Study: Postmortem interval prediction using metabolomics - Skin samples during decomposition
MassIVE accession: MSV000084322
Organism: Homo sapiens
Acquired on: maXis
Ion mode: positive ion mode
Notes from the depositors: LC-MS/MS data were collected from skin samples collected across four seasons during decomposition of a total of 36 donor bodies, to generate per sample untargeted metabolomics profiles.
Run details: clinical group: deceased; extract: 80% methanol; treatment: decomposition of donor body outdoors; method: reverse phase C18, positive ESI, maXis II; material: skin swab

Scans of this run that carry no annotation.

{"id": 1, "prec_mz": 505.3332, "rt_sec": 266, "data": [[149.107, 10], [195.107, 9], [215.173, 11], [223.158, 9], [227.129, 18], [255.099, 9], [261.112, 10], [263.165, 11], [266.143, 10], [267.148, 14], [268.165, 8], [283.148, 12], [285.140, 11], [293.081, 12], [295.122, 9], [341.256, 11], [347.232, 9], [349.025, 11], [373.232, 11], [502.247, 11], [503.230, 20], [505.331, 100]]}

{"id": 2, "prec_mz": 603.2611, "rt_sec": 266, "data": [[105.074, 6], [106.036, 6], [180.091, 7], [194.079, 6], [243.079, 6], [259.181, 5], [261.066, 11], [261.107, 45], [262.038, 6], [262.116, 16], [297.134, 6], [315.074, 6], [335.193, 8], [337.048, 5], [337.108, 22], [365.021, 6], [365.133, 100], [366.129, 37], [367.205, 9], [391.039, 5], [409.149, 6], [475.287, 5]]}

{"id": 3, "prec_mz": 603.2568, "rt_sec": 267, "data": [[157.098, 3], [193.107, 6], [205.097, 4], [234.084, 3], [244.148, 3], [261.068, 5], [261.116, 22], [316.114, 3], [337.108, 13], [337.194, 5], [365.009, 7], [365.133, 100], [366.085, 5], [366.138, 16], [367.116, 4], [385.172, 5], [405.127, 3], [412.241, 3], [518.271, 3], [526.352, 3], [547.305, 3], [601.295, 7]]}

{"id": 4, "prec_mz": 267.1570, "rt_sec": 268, "data": [[93.053, 5], [95.091, 5], [96.080, 5], [105.022, 7], [105.032, 8], [131.976, 7], [159.004, 7], [163.136, 8], [173.148, 5], [181.161, 8], [182.125, 11], [211.093, 6], [227.014, 5], [231.099, 7], [236.130, 6], [247.069, 6], [249.042, 7], [249.138, 4], [263.058, 5], [265.143, 8], [265.179, 7], [267.156, 100]]}

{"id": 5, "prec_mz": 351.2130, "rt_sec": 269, "data": [[125.094, 93], [133.079, 39], [151.080, 50], [207.043, 53], [211.150, 48], [215.103, 63], [219.153, 66], [245.142, 61], [251.040, 51], [258.242, 37], [271.210, 46], [308.100, 38], [309.083, 55], [331.179, 39], [331.248, 50], [333.126, 48], [333.293, 40], [335.145, 66], [349.096, 48], [349.177, 90], [349.199, 100], [349.241, 52]]}

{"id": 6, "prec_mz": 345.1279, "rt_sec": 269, "data": [[105.035, 19], [106.043, 7], [121.928, 8], [139.112, 6], [149.057, 6], [150.051, 8], [163.033, 6], [163.047, 6], [163.074, 100], [164.080, 22], [169.128, 6], [179.075, 11], [195.073, 6], [211.132, 6], [245.065, 5], [283.193, 8], [302.990, 6], [307.186, 6], [325.215, 8], [327.200, 5], [343.181, 8], [345.131, 42]]}

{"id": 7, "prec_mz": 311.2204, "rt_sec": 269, "data": [[100.015, 33], [107.079, 23], [116.017, 100], [119.088, 30], [133.109, 27], [159.065, 24], [166.962, 42], [191.149, 32], [205.160, 34], [211.177, 44], [223.020, 30], [249.111, 21], [254.058, 46], [270.214, 27], [275.180, 22], [281.086, 24], [291.120, 23], [293.160, 23], [293.214, 83], [295.241, 27], [309.221, 22], [311.216, 79]]}

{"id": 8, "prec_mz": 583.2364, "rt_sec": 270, "data": [[118.067, 3], [134.063, 3], [163.076, 4], [197.009, 3], [201.120, 5], [202.135, 3], [223.075, 3], [261.147, 4], [267.152, 4], [283.130, 7], [321.156, 3], [337.100, 7], [343.145, 3], [344.167, 6], [403.180, 7], [428.670, 3], [463.199, 13], [523.205, 20], [580.347, 2], [581.281, 5], [581.323, 4], [583.237, 100]]}

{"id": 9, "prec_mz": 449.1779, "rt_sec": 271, "data": [[147.082, 2], [187.086, 2], [203.101, 2], [210.102, 2], [215.022, 4], [227.125, 5], [233.071, 3], [241.146, 4], [245.142, 9], [259.149, 5], [261.095, 2], [291.194, 2], [333.095, 11], [334.091, 5], [389.168, 2], [403.213, 2], [411.238, 5], [427.046, 2], [429.231, 5], [446.725, 3], [447.236, 8], [449.175, 100]]}

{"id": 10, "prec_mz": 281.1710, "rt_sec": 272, "data": [[101.062, 9], [122.105, 6], [155.048, 12], [155.100, 7], [174.090, 5], [181.116, 8], [185.156, 7], [188.151, 9], [189.033, 5], [199.210, 10], [209.181, 6], [211.932, 6], [247.246, 10], [249.081, 8], [263.120, 6], [263.238, 9], [265.134, 8], [265.223, 5], [275.063, 5], [279.181, 6], [279.236, 9], [281.172, 100]]}

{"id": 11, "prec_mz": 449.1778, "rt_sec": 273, "data": [[109.099, 5], [133.102, 5], [137.060, 7], [179.095, 5], [181.124, 5], [203.020, 5], [203.843, 6], [213.018, 7], [229.069, 20], [233.067, 8], [245.135, 12], [249.110, 6], [255.097, 6], [259.151, 12], [261.105, 10], [321.102, 6], [333.095, 6], [365.143, 6], [414.252, 14], [447.201, 14], [447.237, 13], [449.178, 100]]}

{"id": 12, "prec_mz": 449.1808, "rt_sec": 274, "data": [[89.062, 19], [149.025, 32], [149.061, 58], [150.066, 25], [163.076, 19], [193.084, 13], [194.081, 18], [203.125, 16], [227.126, 36], [241.145, 52], [242.148, 19], [245.139, 54], [247.130, 27], [259.157, 26], [261.114, 14], [327.127, 15], [411.237, 22], [414.248, 13], [429.183, 16], [429.245, 100], [430.239, 20], [447.276, 15]]}

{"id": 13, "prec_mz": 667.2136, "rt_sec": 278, "data": [[335.186, 4], [337.011, 2], [337.062, 8], [337.104, 45], [338.102, 10], [339.109, 3], [352.188, 2], [353.007, 3], [353.097, 100], [354.102, 19], [355.110, 2], [464.263, 2], [651.334, 2], [665.262, 2], [665.392, 2]]}

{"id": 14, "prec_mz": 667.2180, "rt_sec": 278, "data": [[105.073, 6], [149.066, 6], [159.107, 7], [161.096, 6], [183.108, 9], [199.151, 9], [265.170, 7], [317.131, 6], [330.274, 6], [335.185, 9], [337.100, 79], [338.109, 21], [351.053, 7], [351.208, 8], [353.100, 100], [354.070, 9], [354.100, 27], [366.197, 6], [440.227, 8], [633.199, 6], [665.345, 11], [665.436, 7]]}

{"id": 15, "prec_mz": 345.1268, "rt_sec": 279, "data": [[105.033, 26], [123.114, 9], [137.061, 9], [163.020, 7], [163.078, 100], [164.079, 31], [179.068, 18], [183.167, 10], [185.121, 9], [189.112, 12], [196.104, 9], [208.993, 7], [233.079, 12], [240.229, 48], [275.167, 8], [291.208, 15], [293.205, 9], [309.274, 7], [311.221, 7], [311.322, 9], [313.141, 9], [345.132, 31]]}

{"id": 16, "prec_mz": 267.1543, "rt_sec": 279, "data": [[125.067, 8], [155.101, 12], [163.029, 10], [163.147, 4], [167.050, 10], [177.049, 6], [179.071, 9], [208.000, 12], [212.875, 3], [213.160, 10], [231.138, 10], [233.137, 10], [248.127, 7], [249.190, 10], [251.193, 8], [251.249, 7], [261.115, 5], [265.182, 6], [265.252, 10], [267.152, 100]]}

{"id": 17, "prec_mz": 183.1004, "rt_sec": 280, "data": [[93.070, 66], [95.053, 43], [113.965, 55], [137.099, 47], [159.969, 46], [165.097, 100], [177.925, 58], [177.979, 23]]}

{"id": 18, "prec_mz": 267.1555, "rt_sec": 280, "data": [[85.080, 6], [101.050, 6], [105.033, 11], [107.085, 7], [109.087, 12], [112.086, 11], [117.047, 10], [138.084, 9], [188.955, 6], [197.012, 10], [210.112, 3], [215.015, 7], [215.179, 13], [231.116, 8], [231.170, 3], [248.131, 9], [249.155, 11], [251.214, 9], [263.062, 5], [267.154, 100]]}

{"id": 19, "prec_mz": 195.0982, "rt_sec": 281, "data": [[81.061, 23], [159.114, 16], [177.073, 11], [191.063, 14], [195.100, 100]]}

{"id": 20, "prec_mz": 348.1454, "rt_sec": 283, "data": [[105.035, 57], [138.040, 21], [143.112, 18], [149.055, 100], [165.052, 99], [180.983, 16], [181.020, 17], [181.051, 75], [182.055, 18], [182.906, 16], [189.082, 15], [189.115, 31], [189.139, 15], [212.095, 19], [233.079, 14], [267.137, 13], [272.055, 14], [286.069, 17], [313.173, 26], [329.242, 14], [331.123, 14], [332.110, 14]]}

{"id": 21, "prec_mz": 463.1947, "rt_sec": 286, "data": [[98.978, 5], [132.107, 7], [143.105, 5], [163.108, 6], [183.107, 7], [189.107, 6], [199.130, 6], [221.091, 6], [221.118, 5], [225.128, 5], [233.075, 7], [237.076, 5], [243.127, 6], [261.106, 7], [292.109, 6], [347.116, 8], [350.178, 6], [375.218, 5], [397.225, 6], [403.203, 5], [461.290, 5], [463.192, 100]]}

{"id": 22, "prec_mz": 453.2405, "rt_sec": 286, "data": [[127.074, 7], [163.115, 8], [165.058, 6], [170.114, 8], [171.102, 10], [180.960, 7], [209.113, 16], [211.107, 7], [213.140, 6], [233.082, 6], [251.146, 6], [263.110, 10], [289.114, 6], [334.247, 8], [367.114, 6], [372.162, 6], [393.203, 8], [409.262, 6], [451.160, 7], [451.208, 8], [451.256, 14], [453.244, 100]]}

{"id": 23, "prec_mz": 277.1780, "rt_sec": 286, "data": [[91.058, 100], [107.093, 30], [111.077, 39], [149.019, 44], [157.084, 37], [188.148, 26], [195.088, 31], [197.144, 41], [205.061, 48], [209.974, 22], [217.192, 48], [226.987, 46], [227.068, 29], [231.935, 18], [233.129, 22], [233.170, 12], [240.186, 38], [251.199, 34], [258.124, 54], [259.182, 35], [275.111, 41], [275.250, 23]]}

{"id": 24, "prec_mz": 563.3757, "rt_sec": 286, "data": [[135.117, 51], [165.103, 40], [183.109, 70], [217.038, 57], [233.070, 40], [251.122, 41], [265.116, 66], [279.115, 51], [305.168, 40], [307.026, 48], [323.175, 99], [337.103, 100], [341.133, 47], [353.163, 49], [365.147, 59], [371.108, 45], [392.184, 41], [441.215, 42], [498.034, 52], [524.226, 43], [561.288, 46], [561.337, 66]]}

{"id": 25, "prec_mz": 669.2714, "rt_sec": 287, "data": [[105.071, 3], [153.069, 3], [169.100, 14], [186.128, 5], [210.138, 3], [227.144, 9], [335.219, 4], [337.086, 4], [354.108, 3], [365.141, 4], [367.108, 3], [369.161, 9], [411.265, 4], [429.188, 4], [489.217, 8], [549.229, 11], [609.251, 22], [610.215, 5], [610.257, 8], [652.334, 4], [667.294, 4], [669.270, 100]]}

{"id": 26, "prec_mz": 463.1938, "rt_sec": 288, "data": [[99.036, 2], [117.075, 2], [121.036, 2], [171.102, 3], [198.049, 2], [203.141, 2], [211.095, 3], [233.075, 7], [234.101, 2], [239.118, 2], [261.086, 3], [327.168, 2], [347.108, 11], [348.107, 2], [387.137, 2], [388.204, 2], [428.265, 2], [443.254, 3], [445.175, 2], [461.209, 3], [461.255, 5], [463.195, 100]]}

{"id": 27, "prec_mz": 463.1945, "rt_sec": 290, "data": [[111.081, 3], [153.086, 4], [194.948, 3], [211.093, 3], [221.091, 4], [237.111, 3], [243.076, 10], [245.086, 4], [251.128, 3], [255.035, 4], [261.112, 8], [273.151, 3], [277.044, 3], [325.184, 3], [347.115, 11], [351.076, 3], [365.045, 3], [407.228, 3], [425.252, 4], [461.231, 3], [461.294, 3], [463.194, 100]]}

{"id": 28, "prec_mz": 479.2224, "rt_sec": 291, "data": [[149.058, 2], [167.004, 3], [178.064, 3], [230.084, 3], [233.018, 2], [233.076, 100], [234.043, 2], [234.083, 12], [235.090, 4], [239.134, 2], [269.133, 20], [270.133, 3], [271.166, 2], [278.102, 2], [279.114, 2], [280.249, 3], [333.163, 3], [333.203, 3], [435.056, 2], [451.180, 2], [463.265, 2], [477.240, 2]]}

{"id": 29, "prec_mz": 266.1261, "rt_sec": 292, "data": [[89.017, 68], [105.036, 17], [121.100, 70], [139.082, 54], [144.982, 47], [146.110, 16], [163.076, 100], [163.105, 51], [173.046, 36], [179.133, 92], [190.986, 80], [201.038, 31], [227.009, 82], [247.140, 81], [249.044, 49], [249.185, 52], [256.117, 51], [266.124, 48]]}

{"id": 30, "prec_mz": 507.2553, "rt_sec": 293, "data": [[106.034, 10], [139.117, 8], [163.076, 9], [187.126, 8], [199.135, 8], [235.071, 11], [249.184, 11], [261.106, 100], [262.115, 12], [265.118, 8], [267.131, 9], [268.162, 9], [269.134, 8], [283.024, 8], [333.206, 11], [337.195, 10], [367.158, 11], [373.196, 9], [395.173, 9], [453.248, 12], [479.277, 8], [505.284, 22]]}

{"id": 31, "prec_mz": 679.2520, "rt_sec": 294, "data": [[95.053, 2], [99.085, 2], [137.020, 2], [149.045, 5], [191.084, 3], [191.111, 3], [263.149, 2], [313.226, 2], [335.223, 2], [337.104, 50], [338.110, 15], [355.238, 3], [363.207, 3], [365.135, 100], [365.193, 3], [366.132, 16], [367.115, 3], [367.143, 7], [368.205, 2], [438.252, 2], [665.372, 2], [677.380, 3]]}

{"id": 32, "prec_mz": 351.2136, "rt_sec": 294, "data": [[111.086, 6], [148.038, 6], [173.088, 8], [181.079, 8], [193.112, 8], [209.075, 5], [219.068, 5], [223.085, 6], [229.102, 11], [232.972, 8], [237.139, 5], [250.178, 7], [279.233, 9], [280.224, 6], [308.187, 6], [329.070, 9], [333.204, 6], [333.313, 11], [334.299, 9], [335.131, 6], [349.185, 23], [351.212, 100]]}

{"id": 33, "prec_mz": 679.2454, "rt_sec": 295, "data": [[121.101, 2], [138.994, 3], [237.044, 3], [243.034, 3], [262.121, 3], [317.082, 3], [337.009, 4], [337.101, 51], [338.114, 6], [351.211, 4], [363.176, 2], [363.220, 5], [365.019, 3], [365.046, 4], [365.134, 100], [365.229, 3], [366.103, 4], [366.137, 15], [367.140, 4], [371.176, 3], [379.184, 3], [660.351, 2]]}

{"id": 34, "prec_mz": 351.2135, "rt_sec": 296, "data": [[163.081, 13], [166.041, 10], [171.088, 10], [181.103, 5], [233.106, 7], [259.201, 7], [274.152, 9], [277.115, 7], [289.148, 8], [309.181, 7], [315.199, 9], [328.207, 6], [329.057, 10], [333.211, 10], [335.183, 8], [336.136, 8], [348.195, 7], [348.996, 7], [349.198, 32], [351.212, 100]]}

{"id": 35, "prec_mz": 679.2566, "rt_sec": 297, "data": [[127.074, 4], [225.114, 2], [243.094, 3], [245.114, 3], [290.185, 2], [335.102, 7], [336.113, 2], [336.213, 2], [337.100, 37], [338.061, 3], [338.094, 9], [347.132, 2], [351.205, 2], [361.216, 2], [365.053, 6], [365.135, 100], [365.199, 3], [366.140, 23], [367.112, 4], [367.138, 4], [441.246, 2], [657.951, 2]]}

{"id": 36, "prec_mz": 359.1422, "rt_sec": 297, "data": [[102.050, 13], [105.033, 18], [163.076, 100], [164.078, 13], [168.113, 8], [173.115, 7], [223.186, 8], [243.152, 7], [250.251, 8], [251.074, 7], [257.105, 8], [267.109, 10], [281.166, 7], [289.159, 7], [300.983, 8], [313.059, 9], [322.260, 17], [322.287, 7], [323.283, 8], [343.151, 8], [348.094, 9], [357.229, 12]]}

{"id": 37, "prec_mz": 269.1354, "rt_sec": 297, "data": [[93.068, 7], [95.086, 3], [107.072, 7], [125.100, 6], [130.052, 6], [139.077, 9], [155.171, 6], [157.016, 7], [159.072, 6], [186.985, 4], [195.166, 5], [202.889, 3], [205.202, 7], [221.193, 7], [227.012, 3], [227.189, 4], [230.961, 6], [234.199, 5], [251.148, 7], [263.981, 5], [267.155, 6], [269.135, 100]]}

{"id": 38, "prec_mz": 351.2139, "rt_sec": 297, "data": [[139.028, 19], [145.108, 22], [149.058, 21], [151.102, 47], [155.149, 30], [252.951, 22], [259.215, 20], [263.069, 19], [291.208, 14], [291.226, 19], [295.103, 21], [295.204, 15], [307.190, 15], [315.160, 16], [333.130, 18], [333.246, 18], [333.306, 16], [335.180, 26], [335.219, 15], [349.170, 27], [349.196, 45], [351.209, 100]]}

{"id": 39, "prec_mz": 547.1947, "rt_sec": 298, "data": [[169.081, 2], [220.160, 3], [233.075, 11], [234.083, 4], [252.171, 2], [265.116, 3], [321.906, 2], [333.168, 3], [335.076, 2], [335.188, 3], [335.226, 2], [336.080, 2], [337.022, 6], [337.104, 100], [337.974, 3], [338.035, 4], [338.105, 22], [339.116, 2], [339.213, 3], [447.031, 3], [448.237, 3], [529.380, 2]]}

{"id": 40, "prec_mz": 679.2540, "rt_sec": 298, "data": [[108.082, 3], [133.072, 3], [171.120, 2], [189.108, 3], [210.834, 2], [250.251, 4], [299.179, 2], [337.102, 43], [338.114, 9], [339.051, 3], [353.185, 2], [355.228, 3], [364.226, 2], [365.135, 100], [366.140, 17], [367.131, 4], [367.205, 3], [377.215, 3], [581.346, 2], [676.508, 2], [677.354, 3], [677.423, 2]]}

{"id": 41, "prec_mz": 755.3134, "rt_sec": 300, "data": [[107.049, 23], [139.108, 17], [159.089, 18], [209.125, 18], [253.155, 45], [271.163, 29], [291.174, 27], [302.127, 17], [314.179, 22], [392.221, 17], [395.185, 49], [455.197, 29], [515.168, 18], [515.229, 25], [516.194, 18], [575.213, 32], [575.252, 47], [635.269, 100], [636.273, 26], [695.287, 76], [696.281, 42], [711.931, 21]]}

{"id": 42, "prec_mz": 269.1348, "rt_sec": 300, "data": [[99.081, 13], [133.029, 12], [143.118, 13], [149.074, 14], [167.078, 12], [173.116, 10], [192.163, 8], [206.183, 11], [222.091, 15], [229.045, 10], [237.060, 13], [246.051, 14], [248.049, 10], [251.197, 12], [252.213, 8], [253.173, 13], [257.120, 10], [263.032, 10], [265.057, 9], [267.161, 20], [267.229, 12], [269.138, 100]]}

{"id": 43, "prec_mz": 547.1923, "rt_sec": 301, "data": [[189.088, 4], [217.152, 4], [233.081, 20], [235.083, 4], [261.109, 6], [279.239, 3], [307.091, 57], [307.181, 4], [308.095, 7], [335.138, 4], [337.016, 4], [337.101, 100], [337.155, 4], [338.105, 25], [339.104, 7], [371.241, 4], [401.236, 4], [445.204, 3], [464.366, 3], [529.370, 3], [545.278, 3], [545.337, 4]]}

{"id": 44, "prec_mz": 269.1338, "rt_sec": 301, "data": [[96.088, 3], [110.099, 8], [149.056, 16], [163.076, 14], [164.057, 9], [197.012, 7], [210.071, 10], [211.155, 6], [229.076, 8], [245.057, 11], [251.159, 6], [267.093, 4], [267.156, 8], [267.188, 11], [269.134, 100]]}

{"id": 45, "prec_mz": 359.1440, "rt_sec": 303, "data": [[105.030, 14], [111.082, 11], [141.077, 12], [147.030, 9], [147.049, 38], [148.024, 12], [149.055, 20], [163.074, 100], [167.109, 10], [173.111, 7], [226.997, 10], [233.097, 8], [234.200, 10], [243.100, 8], [264.168, 9], [312.142, 9], [321.220, 10], [356.150, 11], [356.848, 12], [357.048, 7], [357.231, 9], [357.261, 8]]}

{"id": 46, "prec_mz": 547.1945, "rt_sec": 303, "data": [[125.100, 4], [189.104, 6], [227.126, 4], [233.030, 6], [233.080, 23], [234.083, 5], [261.108, 3], [267.030, 3], [307.090, 8], [308.109, 4], [335.185, 4], [335.207, 4], [335.230, 6], [337.102, 100], [338.108, 24], [361.237, 4], [369.216, 4], [370.220, 5], [387.189, 3], [387.231, 11], [511.324, 5], [529.328, 7]]}

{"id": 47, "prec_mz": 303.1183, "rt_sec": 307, "data": [[107.051, 10], [107.088, 6], [135.155, 8], [182.122, 8], [186.072, 8], [193.106, 3], [219.218, 7], [225.195, 9], [232.163, 8], [245.132, 10], [247.024, 8], [267.197, 11], [293.208, 8], [301.123, 9], [301.250, 5], [301.308, 5], [303.116, 100]]}

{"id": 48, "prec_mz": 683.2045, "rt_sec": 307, "data": [[205.055, 7], [211.108, 12], [217.047, 14], [219.140, 7], [262.105, 8], [335.211, 8], [335.241, 12], [337.031, 14], [337.104, 100], [338.104, 27], [365.112, 30], [365.138, 26], [366.146, 41], [367.106, 17], [367.135, 9], [367.193, 9], [367.221, 10], [369.074, 37], [369.101, 43], [370.106, 8], [680.462, 19], [681.373, 12]]}

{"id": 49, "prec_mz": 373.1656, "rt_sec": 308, "data": [[97.097, 77], [99.080, 71], [133.079, 87], [149.061, 82], [153.097, 53], [171.105, 63], [187.134, 100], [191.072, 96], [195.037, 61], [202.162, 59], [225.108, 67], [233.136, 53], [245.122, 90], [263.239, 51], [291.152, 84], [335.263, 59], [351.044, 53], [354.239, 59], [354.282, 53], [355.210, 53], [371.116, 52], [371.254, 54]]}

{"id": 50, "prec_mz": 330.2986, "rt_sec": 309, "data": [[123.079, 15], [149.062, 100], [163.106, 9], [203.067, 8], [203.161, 8], [219.153, 11], [261.118, 12], [262.220, 8], [269.184, 9], [274.263, 8], [276.258, 14], [277.199, 10], [293.172, 18], [293.197, 9], [294.210, 12], [294.236, 17], [294.275, 47], [295.212, 9], [311.053, 11], [312.297, 15], [315.117, 10], [330.302, 15]]}

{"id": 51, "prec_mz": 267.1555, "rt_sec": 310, "data": [[93.066, 7], [125.052, 3], [125.092, 5], [153.012, 5], [153.052, 7], [163.151, 9], [178.096, 7], [203.145, 7], [222.000, 10], [224.127, 7], [231.186, 6], [249.087, 9], [251.130, 8], [253.067, 13], [265.132, 3], [267.153, 100]]}

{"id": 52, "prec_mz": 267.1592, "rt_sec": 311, "data": [[97.107, 11], [125.085, 18], [181.023, 7], [203.057, 8], [222.102, 7], [234.219, 8], [245.023, 8], [245.099, 8], [255.103, 6], [265.189, 5], [267.156, 100]]}

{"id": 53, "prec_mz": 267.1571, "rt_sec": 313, "data": [[151.122, 11], [154.995, 10], [175.150, 11], [183.132, 11], [207.103, 7], [221.163, 8], [228.986, 10], [241.957, 6], [248.229, 11], [249.149, 10], [249.198, 10], [250.215, 14], [251.192, 9], [261.057, 10], [265.120, 7], [265.175, 7], [265.210, 7], [267.154, 100]]}

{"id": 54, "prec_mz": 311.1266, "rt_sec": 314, "data": [[109.106, 8], [111.120, 8], [115.038, 7], [121.105, 8], [126.096, 10], [142.939, 11], [165.057, 9], [165.116, 7], [183.103, 7], [197.118, 7], [207.131, 7], [245.206, 7], [273.183, 8], [275.207, 9], [277.209, 17], [291.188, 17], [292.185, 8], [293.207, 19], [295.191, 14], [295.229, 42], [309.206, 19], [311.123, 100]]}

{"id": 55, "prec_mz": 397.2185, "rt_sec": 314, "data": [[163.027, 13], [177.124, 14], [189.114, 13], [197.080, 14], [201.120, 16], [201.147, 13], [205.123, 20], [209.016, 17], [223.135, 14], [245.136, 15], [253.180, 16], [265.115, 16], [267.878, 15], [272.021, 16], [279.176, 13], [279.218, 13], [362.246, 15], [395.097, 27], [395.139, 13], [395.170, 29], [395.237, 13], [397.221, 100]]}

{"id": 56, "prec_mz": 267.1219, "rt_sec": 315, "data": [[95.079, 7], [99.018, 9], [121.105, 4], [167.115, 10], [173.112, 9], [207.107, 12], [223.114, 7], [233.194, 11], [239.156, 8], [245.045, 6], [249.153, 9], [250.121, 10], [250.248, 11], [255.082, 9], [265.168, 7], [267.125, 100]]}

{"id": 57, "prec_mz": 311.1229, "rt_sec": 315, "data": [[121.075, 27], [142.945, 42], [147.115, 31], [155.063, 25], [173.117, 63], [179.105, 32], [192.105, 25], [205.185, 31], [207.140, 25], [208.149, 24], [233.227, 25], [249.182, 25], [274.187, 30], [277.156, 34], [277.212, 41], [291.199, 100], [292.194, 83], [293.200, 93], [295.215, 57], [309.096, 42], [309.121, 26], [309.155, 36]]}

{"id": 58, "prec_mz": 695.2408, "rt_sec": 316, "data": [[162.104, 3], [165.104, 4], [183.128, 4], [207.053, 3], [259.108, 6], [276.170, 4], [335.205, 9], [337.093, 12], [337.206, 4], [352.140, 3], [365.137, 7], [381.068, 14], [381.130, 100], [382.130, 17], [383.177, 4], [385.168, 3], [401.144, 4], [407.233, 4], [413.235, 3], [649.411, 4], [693.344, 4], [695.238, 3]]}

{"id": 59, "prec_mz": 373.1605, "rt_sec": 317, "data": [[85.990, 17], [107.045, 16], [137.051, 16], [157.084, 18], [163.069, 25], [191.184, 23], [207.043, 28], [215.138, 12], [232.119, 16], [233.092, 23], [243.112, 15], [245.110, 12], [269.249, 19], [279.235, 20], [287.162, 18], [295.182, 14], [311.171, 12], [339.301, 15], [355.169, 14], [357.174, 21], [371.270, 30], [373.163, 100]]}

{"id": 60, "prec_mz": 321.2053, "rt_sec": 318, "data": [[95.082, 25], [148.115, 17], [173.075, 19], [195.075, 24], [209.006, 14], [219.049, 20], [231.204, 31], [231.289, 14], [251.038, 16], [255.251, 24], [265.248, 14], [266.243, 22], [270.269, 19], [276.163, 24], [283.287, 35], [294.099, 21], [301.276, 24], [302.130, 19], [302.281, 22], [319.235, 52], [319.302, 100], [321.203, 86]]}

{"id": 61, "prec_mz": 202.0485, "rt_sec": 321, "data": [[179.007, 13], [184.935, 19], [189.156, 7], [202.047, 100]]}

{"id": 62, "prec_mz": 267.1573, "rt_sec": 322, "data": [[95.081, 48], [159.055, 100], [165.130, 75], [191.101, 72], [193.000, 97], [207.155, 72], [212.073, 98], [215.066, 48], [219.036, 80], [220.130, 90], [223.164, 18], [245.051, 98], [246.042, 48], [249.141, 65]]}

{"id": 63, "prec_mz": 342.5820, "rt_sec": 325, "data": [[105.033, 100], [106.015, 3], [106.034, 10], [149.021, 4], [149.059, 77], [163.076, 11], [175.095, 3], [182.979, 4], [200.988, 7], [212.982, 7], [220.984, 7], [230.994, 6], [239.001, 17], [240.005, 4], [265.014, 12], [281.023, 3], [283.028, 73], [284.029, 13], [285.029, 6], [287.007, 4], [308.291, 8], [335.016, 3]]}
